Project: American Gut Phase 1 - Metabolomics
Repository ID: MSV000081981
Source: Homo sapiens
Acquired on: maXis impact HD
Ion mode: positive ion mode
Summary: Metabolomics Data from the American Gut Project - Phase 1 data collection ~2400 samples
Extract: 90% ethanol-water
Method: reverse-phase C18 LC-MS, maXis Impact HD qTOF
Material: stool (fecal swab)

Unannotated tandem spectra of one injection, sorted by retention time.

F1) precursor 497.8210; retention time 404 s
89.058 : 459
133.086 : 206
163.149 : 108
166.090 : 125
177.110 : 215
188.104 : 213
232.132 : 144
375.248 : 183
435.269 : 252
486.329 : 106
486.834 : 115
495.294 : 988
496.294 : 289
497.822 : 999

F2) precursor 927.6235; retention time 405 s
89.056 : 18
133.088 : 30
159.120 : 20
623.389 : 22
683.417 : 20
803.452 : 18
865.444 : 31
923.497 : 48
923.670 : 95
924.510 : 48
924.674 : 32
925.476 : 165
925.652 : 24
927.623 : 999

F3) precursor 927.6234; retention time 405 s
89.057 : 35
133.084 : 26
177.116 : 20
565.347 : 29
685.391 : 32
745.420 : 22
805.425 : 29
865.456 : 55
923.505 : 71
923.666 : 67
924.506 : 35
924.677 : 30
925.478 : 143
927.623 : 999

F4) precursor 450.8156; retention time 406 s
80.055 : 207
89.058 : 999
133.085 : 816
166.089 : 356
177.114 : 438
188.105 : 333
210.113 : 190
232.129 : 246
254.145 : 146
351.197 : 561
351.704 : 233
442.302 : 392
442.801 : 239
450.814 : 187

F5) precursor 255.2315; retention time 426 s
83.086 : 590
85.097 : 477
99.082 : 500
99.113 : 613
122.106 : 659
129.092 : 659
130.121 : 590
143.099 : 931
149.132 : 545
156.889 : 613
185.150 : 636
213.185 : 477
219.208 : 999
238.230 : 568

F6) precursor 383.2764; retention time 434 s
83.079 : 58
109.100 : 56
120.066 : 58
121.097 : 58
126.099 : 49
214.173 : 67
242.277 : 58
261.147 : 54
261.259 : 88
262.078 : 49
273.112 : 49
329.268 : 52
381.216 : 97
383.279 : 999

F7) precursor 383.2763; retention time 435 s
93.069 : 67
111.116 : 57
116.067 : 67
120.063 : 67
123.115 : 44
131.069 : 57
135.113 : 48
143.084 : 64
145.084 : 69
145.121 : 71
324.367 : 51
336.325 : 44
338.341 : 78
383.277 : 999

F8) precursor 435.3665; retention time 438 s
85.103 : 90
89.058 : 549
98.984 : 330
99.113 : 100
113.135 : 87
133.085 : 777
177.112 : 397
239.148 : 739
240.152 : 61
285.274 : 167
286.274 : 65
377.268 : 258
391.343 : 75
435.371 : 999

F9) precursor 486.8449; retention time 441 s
89.058 : 999
133.087 : 882
166.089 : 168
177.112 : 520
188.098 : 143
199.123 : 196
210.115 : 189
232.133 : 280
353.216 : 161
373.714 : 178
421.251 : 196
478.340 : 278
481.257 : 189
484.405 : 199

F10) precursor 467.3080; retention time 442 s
89.059 : 247
102.069 : 40
113.130 : 58
133.085 : 215
155.096 : 195
177.113 : 100
199.130 : 58
210.110 : 42
221.138 : 44
283.273 : 42
351.201 : 147
352.220 : 41
456.308 : 42
467.310 : 999

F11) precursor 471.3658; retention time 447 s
119.088 : 71
144.045 : 54
146.060 : 93
179.179 : 50
185.128 : 53
188.071 : 158
205.097 : 77
234.182 : 54
280.854 : 47
305.141 : 75
377.205 : 57
453.322 : 62
469.284 : 50
471.361 : 999

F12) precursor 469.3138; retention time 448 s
99.115 : 72
133.088 : 110
146.057 : 97
183.114 : 70
239.151 : 89
283.173 : 63
289.300 : 66
449.384 : 137
450.379 : 76
467.293 : 82
467.340 : 74
467.730 : 70
467.803 : 103
469.314 : 999

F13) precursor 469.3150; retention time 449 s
89.054 : 64
189.164 : 47
203.174 : 51
205.153 : 53
208.923 : 48
228.134 : 48
320.317 : 64
341.312 : 56
421.363 : 51
449.379 : 71
452.408 : 56
467.335 : 78
467.373 : 54
469.314 : 999

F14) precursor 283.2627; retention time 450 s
81.068 : 62
111.117 : 57
116.103 : 84
123.111 : 72
189.161 : 50
236.879 : 67
242.241 : 50
251.886 : 94
265.256 : 50
283.264 : 999

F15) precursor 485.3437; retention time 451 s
120.086 : 26
175.135 : 35
176.145 : 26
194.119 : 50
195.117 : 28
206.118 : 94
220.135 : 43
226.804 : 30
259.234 : 45
280.262 : 26
301.131 : 31
482.402 : 413
483.401 : 345
485.344 : 999

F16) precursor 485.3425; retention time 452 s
98.107 : 45
133.088 : 41
177.115 : 61
195.124 : 40
203.184 : 41
206.117 : 60
220.132 : 61
291.232 : 41
336.324 : 59
354.256 : 52
427.331 : 62
482.401 : 433
483.397 : 394
485.344 : 999

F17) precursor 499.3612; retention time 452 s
87.044 : 32
125.131 : 25
135.115 : 23
136.996 : 24
137.132 : 22
178.166 : 21
238.797 : 24
297.075 : 22
457.337 : 22
481.356 : 22
496.393 : 20
497.295 : 22
497.414 : 21
499.360 : 999

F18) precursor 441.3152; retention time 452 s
85.096 : 67
95.084 : 63
121.105 : 60
165.162 : 60
178.096 : 75
178.129 : 58
195.177 : 54
227.203 : 60
321.278 : 69
379.295 : 54
416.214 : 60
439.224 : 56
439.316 : 84
441.317 : 999

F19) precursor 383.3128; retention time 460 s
97.066 : 7
97.101 : 9
137.135 : 12
151.146 : 12
191.177 : 11
235.250 : 9
261.224 : 8
321.312 : 8
329.237 : 7
338.284 : 10
338.340 : 120
339.346 : 30
381.316 : 17
383.314 : 999

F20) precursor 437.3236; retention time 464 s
81.068 : 19
98.983 : 255
99.083 : 18
123.117 : 35
137.125 : 26
155.099 : 18
163.142 : 20
175.147 : 16
271.239 : 23
390.309 : 17
395.231 : 19
417.319 : 18
435.297 : 18
437.325 : 999

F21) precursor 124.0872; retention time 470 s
81.070 : 55
124.087 : 999

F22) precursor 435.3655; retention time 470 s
98.983 : 999
116.997 : 60
123.118 : 56
150.069 : 60
151.075 : 121
192.107 : 44
267.168 : 59
416.355 : 50
433.301 : 130
433.383 : 48

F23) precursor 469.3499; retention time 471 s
83.061 : 47
83.084 : 51
168.891 : 51
179.182 : 50
199.152 : 48
289.291 : 85
337.286 : 47
346.418 : 47
409.331 : 61
466.099 : 50
466.282 : 64
467.308 : 72
467.378 : 51
469.348 : 999

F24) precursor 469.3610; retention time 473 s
80.052 : 459
81.068 : 459
121.107 : 648
122.102 : 513
126.022 : 661
168.144 : 500
183.137 : 526
255.234 : 432
262.108 : 621
289.286 : 526
342.287 : 513
420.356 : 445
467.296 : 999
467.366 : 607

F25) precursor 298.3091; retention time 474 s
256.265 : 798
257.264 : 95
298.312 : 999

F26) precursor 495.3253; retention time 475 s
85.100 : 95
89.058 : 84
113.135 : 73
133.083 : 97
155.107 : 82
177.114 : 75
221.133 : 105
264.270 : 73
267.273 : 71
297.283 : 140
311.295 : 754
312.300 : 279
493.355 : 183
495.325 : 999

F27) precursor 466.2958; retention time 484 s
83.089 : 103
89.059 : 100
98.982 : 103
126.020 : 178
151.071 : 106
171.114 : 115
236.076 : 94
323.276 : 100
341.275 : 130
354.359 : 139
384.233 : 121
436.775 : 145
464.363 : 160
466.299 : 999

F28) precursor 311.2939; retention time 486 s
85.104 : 18
95.087 : 37
97.098 : 17
98.109 : 29
112.031 : 14
112.121 : 14
123.113 : 17
125.146 : 21
254.193 : 14
276.210 : 17
309.263 : 12
309.289 : 29
309.326 : 46
311.295 : 999

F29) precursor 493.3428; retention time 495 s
98.976 : 829
109.103 : 723
117.071 : 595
135.064 : 553
177.177 : 786
179.119 : 702
239.145 : 702
333.195 : 935
432.350 : 999
434.379 : 574
448.350 : 595
477.279 : 659
491.348 : 702
491.436 : 553

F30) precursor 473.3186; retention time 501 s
83.089 : 61
97.099 : 84
147.114 : 56
173.035 : 220
249.067 : 426
250.069 : 200
305.130 : 508
351.324 : 56
361.193 : 999
362.195 : 178
417.254 : 577
418.259 : 204
471.342 : 274
473.319 : 924

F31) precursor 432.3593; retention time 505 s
98.982 : 899
116.993 : 153
135.080 : 139
137.060 : 66
152.082 : 178
164.083 : 320
189.089 : 132
190.098 : 74
191.106 : 999
192.111 : 171
325.307 : 73
414.348 : 86
415.352 : 101
432.361 : 988

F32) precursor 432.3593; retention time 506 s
98.983 : 999
135.084 : 63
151.073 : 112
152.083 : 87
164.082 : 187
189.093 : 108
191.106 : 745
192.110 : 106
217.122 : 54
267.172 : 87
414.339 : 100
415.354 : 70
430.375 : 118
432.359 : 799

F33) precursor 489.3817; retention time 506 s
133.090 : 42
311.241 : 52
311.293 : 999
312.296 : 226
325.305 : 46
411.370 : 57
487.343 : 85

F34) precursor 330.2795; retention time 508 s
98.986 : 91
111.116 : 47
144.088 : 87
149.057 : 57
173.136 : 70
202.878 : 57
227.077 : 85
284.153 : 59
311.275 : 57
314.250 : 216
314.351 : 78
315.260 : 129
328.326 : 83
330.280 : 999

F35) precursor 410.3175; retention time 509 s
98.979 : 117
111.119 : 104
145.104 : 73
150.067 : 207
151.073 : 546
164.082 : 112
176.077 : 78
189.088 : 108
191.105 : 130
193.122 : 99
218.136 : 112
273.190 : 80
394.400 : 80
410.315 : 999

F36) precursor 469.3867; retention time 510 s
250.255 : 44
466.538 : 54
467.334 : 999
469.388 : 943

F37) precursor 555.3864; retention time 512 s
109.102 : 30
117.090 : 45
119.083 : 28
131.087 : 32
135.114 : 43
145.098 : 55
185.134 : 30
187.148 : 36
197.131 : 30
201.161 : 23
444.340 : 24
552.366 : 25
553.426 : 28
555.388 : 999

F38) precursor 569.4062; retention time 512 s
119.083 : 50
157.099 : 69
173.136 : 67
173.152 : 68
175.134 : 48
197.127 : 51
214.152 : 86
272.197 : 49
330.243 : 49
405.315 : 49
476.370 : 57
566.413 : 94
567.419 : 56
569.406 : 999

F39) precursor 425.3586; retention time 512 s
131.085 : 39
132.045 : 45
143.081 : 51
147.114 : 43
149.063 : 36
165.093 : 53
178.162 : 36
201.161 : 41
240.092 : 45
273.242 : 36
275.271 : 45
381.363 : 39
423.229 : 58
425.363 : 999

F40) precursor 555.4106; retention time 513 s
121.098 : 417
131.103 : 495
145.100 : 601
159.113 : 766
175.135 : 407
201.154 : 398
211.152 : 436
212.153 : 495
242.200 : 524
264.269 : 999
390.319 : 407
552.440 : 543
553.349 : 543
553.476 : 427

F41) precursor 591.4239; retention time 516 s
87.042 : 105
89.058 : 114
117.090 : 209
147.120 : 124
175.131 : 79
210.132 : 106
265.170 : 81
310.312 : 290
311.296 : 134
340.327 : 99
589.412 : 139
589.454 : 93
589.913 : 103
591.422 : 999

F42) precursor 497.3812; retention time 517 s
97.099 : 35
98.989 : 55
109.100 : 33
123.118 : 61
137.139 : 84
151.151 : 41
160.075 : 246
161.076 : 37
199.132 : 53
317.317 : 42
326.123 : 45
482.407 : 65
495.571 : 43
497.381 : 999

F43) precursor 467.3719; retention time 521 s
110.103 : 47
126.021 : 115
127.036 : 55
155.097 : 42
180.028 : 97
230.183 : 48
256.255 : 48
263.261 : 57
284.298 : 47
381.326 : 53
418.408 : 50
452.471 : 58
465.320 : 82
467.372 : 999

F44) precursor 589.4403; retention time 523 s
83.085 : 92
115.109 : 336
117.089 : 999
173.155 : 264
175.135 : 611
233.176 : 114
334.239 : 116
349.262 : 90
475.992 : 102
558.016 : 160
574.453 : 86
586.021 : 122
586.058 : 106
587.461 : 88

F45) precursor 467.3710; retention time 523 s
95.082 : 71
98.984 : 127
109.103 : 92
150.108 : 86
163.158 : 84
203.028 : 81
208.064 : 74
227.044 : 84
235.153 : 74
264.270 : 163
310.323 : 99
418.409 : 94
465.286 : 94
467.373 : 999

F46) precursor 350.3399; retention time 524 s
86.094 : 51
138.087 : 59
161.133 : 66
225.147 : 64
301.289 : 42
323.198 : 51
331.181 : 66
348.304 : 79
350.343 : 999

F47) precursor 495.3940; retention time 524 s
87.042 : 46
98.983 : 999
99.115 : 40
116.991 : 67
267.173 : 269
435.361 : 317
436.360 : 73
437.373 : 40
457.338 : 78
493.357 : 40
493.401 : 40

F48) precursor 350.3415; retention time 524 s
98.983 : 40
151.111 : 58
157.099 : 46
320.283 : 58
350.343 : 999

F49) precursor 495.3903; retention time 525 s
98.983 : 999
116.994 : 85
267.170 : 192
435.358 : 282
436.365 : 56
493.401 : 44

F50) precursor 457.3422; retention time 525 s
116.054 : 63
135.119 : 61
169.098 : 67
171.162 : 113
207.202 : 65
215.142 : 54
219.215 : 65
240.167 : 63
262.281 : 69
285.242 : 75
388.084 : 57
399.354 : 65
440.244 : 57
457.345 : 999

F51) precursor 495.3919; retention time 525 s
98.984 : 999
267.172 : 195
268.178 : 53
435.357 : 180
436.364 : 51
457.332 : 58

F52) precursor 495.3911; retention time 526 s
98.983 : 999
267.173 : 146
435.362 : 125
436.360 : 74
457.334 : 42

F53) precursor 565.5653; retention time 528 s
117.092 : 134
237.161 : 112
282.276 : 999
283.278 : 99
299.313 : 200
300.308 : 119
309.313 : 96
310.311 : 621
311.316 : 134
468.814 : 104
550.523 : 134
562.342 : 165
563.377 : 96
565.568 : 814

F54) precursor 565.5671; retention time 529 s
264.267 : 143
281.293 : 149
282.278 : 468
283.283 : 68
284.280 : 80
299.306 : 101
309.323 : 60
310.311 : 999
311.313 : 100
327.335 : 137
338.143 : 54
545.505 : 66
562.321 : 94
565.574 : 736

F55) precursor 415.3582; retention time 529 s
81.068 : 211
97.100 : 89
135.085 : 105
151.074 : 999
152.077 : 143
176.105 : 80
177.087 : 145
191.107 : 443
191.149 : 89
192.111 : 173
205.120 : 299
413.310 : 124
413.378 : 82
415.359 : 801

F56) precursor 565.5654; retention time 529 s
132.101 : 71
264.266 : 78
281.295 : 210
282.279 : 999
283.281 : 173
299.304 : 263
309.331 : 112
310.311 : 899
311.313 : 133
312.319 : 90
315.234 : 115
327.335 : 77
328.341 : 97
565.571 : 625

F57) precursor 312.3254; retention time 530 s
83.082 : 58
95.084 : 58
133.102 : 89
175.114 : 86
215.086 : 77
220.188 : 61
222.215 : 61
241.166 : 98
247.207 : 95
262.261 : 68
268.101 : 92
270.279 : 95
294.045 : 68
312.328 : 999

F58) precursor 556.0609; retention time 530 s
81.027 : 162
99.081 : 136
111.116 : 230
117.090 : 634
121.033 : 126
124.085 : 999
215.145 : 188
262.251 : 149
271.230 : 113
317.253 : 113
433.247 : 113
516.047 : 123
553.344 : 126
553.550 : 171

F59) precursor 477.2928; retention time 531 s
98.984 : 999
116.993 : 44
267.172 : 131
435.359 : 156
436.364 : 42

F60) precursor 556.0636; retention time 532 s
97.104 : 143
117.089 : 165
119.091 : 115
123.093 : 126
124.086 : 999
175.132 : 350
206.203 : 118
215.143 : 255
233.229 : 123
499.486 : 148
553.345 : 179
553.410 : 123
553.544 : 120
554.417 : 196

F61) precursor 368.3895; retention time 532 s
85.065 : 54
88.047 : 49
88.076 : 74
144.139 : 54
155.058 : 93
157.099 : 79
163.148 : 66
200.087 : 79
200.198 : 59
270.279 : 59
330.107 : 61
340.221 : 76
366.365 : 115
368.392 : 999

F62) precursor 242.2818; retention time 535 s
85.100 : 60
86.095 : 35
113.130 : 32
205.159 : 43
213.109 : 37
242.285 : 999

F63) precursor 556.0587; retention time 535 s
77.064 : 111
85.104 : 122
101.063 : 117
115.073 : 137
117.089 : 478
118.094 : 111
124.085 : 999
175.134 : 396
186.129 : 176
215.143 : 285
233.173 : 194
234.181 : 162
291.214 : 131
554.416 : 120

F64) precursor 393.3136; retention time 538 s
83.088 : 81
95.046 : 71
185.139 : 137
209.138 : 122
215.138 : 145
224.120 : 69
241.156 : 99
253.159 : 216
268.183 : 582
269.188 : 94
348.209 : 71
391.197 : 122
391.288 : 79
393.316 : 999

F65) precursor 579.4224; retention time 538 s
87.047 : 53
97.063 : 49
135.113 : 45
181.163 : 50
263.238 : 58
282.278 : 55
284.296 : 61
299.310 : 95
313.199 : 54
463.354 : 66
498.193 : 53
558.448 : 45
577.435 : 111
579.423 : 999

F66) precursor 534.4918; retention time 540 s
101.069 : 236
145.102 : 129
198.912 : 306
235.235 : 123
236.240 : 999
237.240 : 199
254.247 : 268
282.277 : 504
339.341 : 120
471.456 : 145
499.261 : 139
516.475 : 366
517.480 : 287
531.338 : 252

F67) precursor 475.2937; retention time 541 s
98.983 : 999
116.994 : 94
251.048 : 65
267.171 : 194
435.361 : 158

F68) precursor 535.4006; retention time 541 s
101.072 : 100
198.909 : 239
236.239 : 372
262.235 : 125
281.288 : 250
282.277 : 961
299.301 : 128
421.235 : 103
498.462 : 166
516.418 : 130
516.481 : 206
517.483 : 201
532.368 : 111
535.397 : 999

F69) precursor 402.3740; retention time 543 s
85.102 : 142
96.088 : 93
138.071 : 91
143.085 : 49
150.094 : 158
151.078 : 47
159.085 : 58
206.111 : 49
243.167 : 67
297.277 : 51
321.253 : 53
351.093 : 53
387.124 : 71
402.374 : 999

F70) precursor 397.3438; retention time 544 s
81.072 : 121
93.067 : 137
97.063 : 385
109.063 : 137
121.102 : 111
133.107 : 121
137.098 : 111
149.130 : 238
219.168 : 108
227.179 : 150
255.210 : 104
289.294 : 166
395.354 : 294
397.346 : 999

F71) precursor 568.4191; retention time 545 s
117.091 : 52
281.296 : 187
282.280 : 993
283.281 : 222
284.283 : 47
299.305 : 167
309.323 : 193
310.310 : 999
311.311 : 231
327.335 : 166
565.567 : 845
566.572 : 339

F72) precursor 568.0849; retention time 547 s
117.093 : 58
175.133 : 62
281.297 : 123
282.280 : 999
283.282 : 287
299.305 : 178
300.308 : 58
309.326 : 133
310.310 : 896
311.314 : 215
327.338 : 203
328.341 : 54
565.569 : 717
566.572 : 502

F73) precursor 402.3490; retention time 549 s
83.086 : 19
97.098 : 14
123.043 : 24
136.052 : 105
137.060 : 238
138.065 : 118
139.068 : 17
149.059 : 18
150.067 : 19
163.072 : 14
177.090 : 166
178.095 : 37
191.105 : 26
402.349 : 999

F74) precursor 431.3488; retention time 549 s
98.983 : 999
116.993 : 101
151.075 : 55
165.090 : 202
167.067 : 44
205.121 : 81
429.372 : 303
431.349 : 244

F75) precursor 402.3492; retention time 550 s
111.118 : 30
136.050 : 103
137.059 : 393
138.065 : 125
149.060 : 21
150.065 : 50
151.073 : 24
163.075 : 65
164.079 : 26
177.090 : 268
178.093 : 55
191.107 : 28
192.110 : 23
402.348 : 999

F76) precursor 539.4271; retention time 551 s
97.102 : 32
109.099 : 46
268.271 : 38
282.279 : 293
283.284 : 52
299.305 : 83
473.474 : 35
501.468 : 36
504.479 : 31
519.462 : 30
524.507 : 46
536.513 : 77
537.532 : 80
539.428 : 999

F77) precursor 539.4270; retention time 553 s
81.069 : 81
121.103 : 69
199.914 : 86
250.255 : 64
281.298 : 114
282.281 : 380
455.466 : 122
473.479 : 59
483.462 : 73
501.467 : 177
502.470 : 67
522.495 : 108
537.533 : 156
539.431 : 999

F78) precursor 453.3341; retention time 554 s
98.982 : 187
117.094 : 30
187.037 : 261
203.083 : 28
205.042 : 47
206.059 : 30
209.195 : 28
267.176 : 28
314.890 : 28
359.295 : 31
435.355 : 74
451.381 : 31
451.433 : 28
453.331 : 999

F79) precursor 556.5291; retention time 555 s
123.094 : 83
123.117 : 101
124.087 : 999
252.267 : 221
253.273 : 96
264.273 : 83
270.281 : 218
280.268 : 96
284.301 : 88
521.517 : 90
537.502 : 100
538.520 : 452
539.538 : 90
556.533 : 625

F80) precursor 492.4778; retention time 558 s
85.100 : 64
98.983 : 999
116.994 : 85
236.240 : 257
237.237 : 49
254.250 : 164
264.268 : 793
265.270 : 129
267.169 : 169
368.368 : 48
435.370 : 109
474.475 : 64
475.468 : 49
492.478 : 526

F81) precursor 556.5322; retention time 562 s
87.045 : 88
124.084 : 326
137.130 : 54
254.247 : 88
266.285 : 248
267.282 : 103
282.277 : 123
284.294 : 240
285.298 : 191
520.505 : 127
538.517 : 572
539.526 : 241
554.514 : 150
556.533 : 999

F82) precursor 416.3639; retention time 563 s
122.070 : 46
123.078 : 81
135.078 : 37
150.068 : 177
151.075 : 898
152.079 : 95
163.074 : 37
173.099 : 46
177.091 : 91
191.108 : 183
205.122 : 58
414.375 : 43
416.365 : 999

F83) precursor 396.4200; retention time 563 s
97.067 : 23
131.083 : 32
147.117 : 35
195.133 : 54
199.139 : 27
200.193 : 35
245.134 : 35
254.107 : 29
258.266 : 44
261.252 : 27
299.147 : 28
342.382 : 32
394.351 : 33
396.421 : 999

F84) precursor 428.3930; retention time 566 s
97.065 : 85
109.063 : 51
135.117 : 113
151.077 : 65
163.108 : 60
165.091 : 188
177.092 : 60
191.110 : 61
205.120 : 75
330.274 : 56
385.347 : 999
386.348 : 320
387.356 : 72
428.393 : 204

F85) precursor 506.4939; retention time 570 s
85.101 : 52
252.271 : 120
264.270 : 999
265.276 : 68
282.277 : 115
283.286 : 86
284.225 : 48
341.714 : 43
476.494 : 82
488.488 : 199
503.278 : 167
503.311 : 103
504.282 : 113
506.499 : 527

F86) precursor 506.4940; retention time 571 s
95.087 : 80
98.980 : 118
187.153 : 102
250.249 : 154
264.270 : 999
265.268 : 228
283.292 : 123
340.231 : 91
341.194 : 82
486.064 : 110
503.284 : 511
504.282 : 239
504.470 : 88
506.498 : 568

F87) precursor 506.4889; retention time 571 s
107.073 : 110
226.208 : 102
252.267 : 104
262.802 : 96
264.267 : 999
265.273 : 209
268.175 : 96
278.280 : 107
362.845 : 96
401.401 : 102
457.271 : 119
488.488 : 113
503.280 : 567
504.285 : 152

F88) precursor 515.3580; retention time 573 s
77.968 : 97
228.236 : 249
254.288 : 135
256.263 : 191
257.274 : 127
270.279 : 127
284.298 : 163
469.256 : 104
494.498 : 498
495.496 : 330
512.505 : 435
513.336 : 198
513.504 : 231
515.358 : 999

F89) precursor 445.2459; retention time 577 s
81.067 : 80
93.069 : 57
159.111 : 61
167.069 : 75
187.111 : 75
223.165 : 73
229.197 : 80
311.773 : 71
341.189 : 86
342.200 : 57
406.445 : 84
425.858 : 73
443.323 : 271
445.242 : 999

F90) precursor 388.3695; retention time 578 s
96.087 : 275
97.068 : 367
121.092 : 275
135.119 : 257
136.049 : 367
177.181 : 302
188.153 : 293
203.184 : 312
235.239 : 257
283.158 : 284
341.200 : 431
364.231 : 302
369.355 : 999
370.345 : 642

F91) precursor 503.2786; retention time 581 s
83.085 : 55
125.086 : 44
127.109 : 44
225.110 : 41
249.168 : 42
261.123 : 66
295.226 : 50
319.243 : 41
348.127 : 65
412.274 : 50
425.283 : 59
500.391 : 44
501.344 : 217
503.282 : 999
